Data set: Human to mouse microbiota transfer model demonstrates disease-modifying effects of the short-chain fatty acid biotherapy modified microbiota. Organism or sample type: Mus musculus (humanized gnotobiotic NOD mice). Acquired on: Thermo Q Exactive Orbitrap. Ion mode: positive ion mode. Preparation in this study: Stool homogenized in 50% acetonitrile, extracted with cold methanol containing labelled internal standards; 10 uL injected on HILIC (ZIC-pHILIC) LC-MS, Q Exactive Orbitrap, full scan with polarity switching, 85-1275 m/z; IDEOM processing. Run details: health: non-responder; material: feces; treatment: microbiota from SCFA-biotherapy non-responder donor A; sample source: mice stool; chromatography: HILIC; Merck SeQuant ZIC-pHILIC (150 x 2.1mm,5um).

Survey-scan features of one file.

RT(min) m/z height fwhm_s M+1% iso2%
21.17 243.134 4.0e7 33 13 -
21.17 344.182 1.4e7 17 15 -
21.19 269.150 1.1e7 34 13 -
21.20 311.161 9.6e6 15 - -
21.22 305.161 1.4e7 18 21 -
21.28 417.187 5.5e6 19 22 -
21.28 398.192 5.3e6 31 24 -
21.33 434.214 1.8e7 11 22 4
21.33 314.172 1.3e7 13 18 -
21.39 333.166 1.3e8 16 16 3
21.39 299.160 6.5e7 13 16 2
21.39 363.176 3.6e7 16 17 -
21.39 329.171 1.8e7 24 16 -
21.44 246.182 5.4e7 14 12 -
21.44 273.145 4.2e7 15 9 -
21.44 381.187 5.9e6 24 - -
21.45 133.097 6.5e6 12 5 -
21.49 289.152 7.6e6 16 15 -
21.49 123.041 5.4e6 453 - -
21.50 301.140 1.4e7 22 12 -
21.50 182.103 5.5e6 45 - -
21.53 225.124 1.5e7 20 14 -
21.55 303.155 2.8e8 16 14 -
21.55 319.162 7.4e7 17 15 3
21.55 197.129 9.9e6 29 - -
21.58 399.188 7.1e6 18 19 -
21.59 407.129 7.3e6 17 - -
21.66 360.165 1.2e7 33 - -
21.70 161.129 1.3e7 13 8 -
21.70 180.087 8.0e6 33 8 -
21.74 259.129 1.7e7 18 11 -
21.74 481.204 5.2e6 15 23 5
21.80 376.172 8.2e6 16 21 -
21.88 350.164 8.3e6 18 - -
21.93 349.161 5.5e7 18 - -
21.93 229.119 3.1e7 21 11 2
21.93 289.140 1.4e7 17 15 -
21.98 319.150 2.4e8 16 14 2
21.98 219.134 1.5e7 26 10 2
21.99 234.134 6.3e6 44 - -
22.07 199.108 3.8e7 18 10 1
22.07 423.124 8.9e6 19 20 6
22.13 185.140 8.5e6 18 - -
22.21 147.113 1.5e8 14 6 1
22.21 130.087 4.4e7 14 6 -
22.48 378.176 1.0e7 43 - -
22.61 204.135 8.3e6 43 - -
23.14 250.129 5.9e6 48 - -
23.46 175.119 4.6e8 24 6 -
23.54 185.128 9.2e6 25 - -
23.95 123.055 3.3e7 47 7 -
24.02 255.098 8.2e7 47 12 2
24.03 132.113 7.3e6 33 6 -
24.10 173.140 5.6e6 63 - -
24.16 218.114 6.5e6 57 8 -
27.17 212.096 9.3e7 198 7 5
27.42 163.076 1.0e7 22 - -
27.47 276.196 5.0e7 24 18 -
27.47 239.128 1.3e7 20 - -
27.48 453.344 2.3e8 47 27 5
27.48 227.176 1.2e8 27 12 1
27.48 470.371 4.5e7 44 30 -
27.50 200.201 7.1e6 16 12 -
27.51 341.764 6.7e6 66 - -
27.59 680.515 3.0e7 59 23 -
27.59 696.539 9.5e6 58 - -
27.68 679.512 7.0e7 65 - -
27.85 453.846 7.6e6 47 - -
27.93 340.260 3.9e8 63 42 -
27.96 276.728 5.8e6 78 8 -
